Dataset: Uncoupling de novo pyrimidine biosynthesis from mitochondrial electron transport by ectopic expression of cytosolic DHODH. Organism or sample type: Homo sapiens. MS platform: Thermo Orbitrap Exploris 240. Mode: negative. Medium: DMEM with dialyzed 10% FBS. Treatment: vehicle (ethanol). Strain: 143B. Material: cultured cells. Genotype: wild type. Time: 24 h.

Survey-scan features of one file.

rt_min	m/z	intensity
14.67	701.748	2.1e6
14.67	648.766	1.9e6
14.67	754.730	1.8e6
14.67	534.815	1.4e6
14.67	668.763	1.4e6
14.67	356.374	1.1e6
14.67	674.267	9.6e5
14.67	376.370	9.3e5
14.67	487.818	6.9e5
14.67	776.726	6.3e5
14.67	735.236	6.0e5
14.67	774.728	5.6e5
14.67	757.748	5.1e5
14.68	595.785	2.3e6
14.68	681.753	2.1e6
14.68	469.824	1.4e6
14.68	807.713	1.1e6
14.68	302.891	1.1e6
14.68	742.722	1.1e6
14.68	670.762	8.8e5
14.68	617.779	8.1e5
14.68	795.703	7.7e5
14.68	606.788	6.5e5
14.68	496.826	6.2e5
14.68	588.798	5.4e5
14.68	651.784	5.1e5
14.68	69.864	3.7e5
14.68	723.744	3.2e5
14.70	328.888	1.9e6
14.70	750.709	1.8e6
14.70	500.824	1.7e6
14.70	689.740	1.7e6
14.70	636.758	1.5e6
14.70	709.736	1.5e6
14.70	656.754	1.1e6
14.70	603.771	1.1e6
14.70	583.775	1.0e6
14.70	446.823	4.3e5
14.70	858.673	4.1e5
14.70	372.877	3.4e5
14.70	770.704	2.9e5
14.70	364.361	2.8e5
14.70	324.885	2.5e5
14.71	72.970	1.9e6
14.71	856.673	1.9e6
14.71	684.737	9.4e5
14.71	417.343	7.7e5
14.71	611.759	7.3e5
14.71	664.740	5.8e5
14.71	394.860	4.8e5
14.71	552.787	4.3e5
14.71	874.646	3.8e5
14.71	358.856	3.6e5
14.73	516.798	1.7e6
14.73	477.811	1.5e6
14.73	766.682	1.2e6
14.73	485.797	1.0e6
14.73	697.726	6.5e5
14.73	625.767	6.2e5
14.73	425.330	5.8e5
14.73	622.763	5.7e5
14.73	686.736	5.3e5
14.73	700.711	5.2e5
14.73	638.737	4.9e5
14.73	728.727	4.4e5
14.73	713.700	4.0e5
14.73	744.700	3.2e5
14.73	558.776	2.7e5
14.73	566.763	2.6e5
14.74	660.719	1.8e6
14.74	391.842	1.4e6
14.74	872.647	1.1e6
14.74	652.731	1.1e6
14.74	222.924	1.0e6
14.74	591.762	9.5e5
14.74	344.861	9.4e5
14.74	705.713	7.6e5
14.74	599.749	7.1e5
14.74	672.727	7.0e5
14.74	888.620	5.8e5
14.74	619.745	5.6e5
14.74	274.887	5.4e5
14.74	493.784	4.7e5
14.74	380.851	4.6e5
14.74	702.709	4.1e5
14.74	384.855	4.0e5
14.74	596.744	3.4e5
14.74	635.719	3.0e5
14.74	158.950	2.9e5
14.74	774.670	2.7e5
14.74	282.888	2.1e5
14.74	407.816	1.9e5
14.76	594.747	1.6e6
14.76	379.833	1.2e6
14.76	399.830	9.4e5
14.76	556.752	8.4e5
14.76	288.896	8.0e5
14.76	782.657	7.4e5
14.76	548.746	6.8e5
14.76	300.872	4.9e5
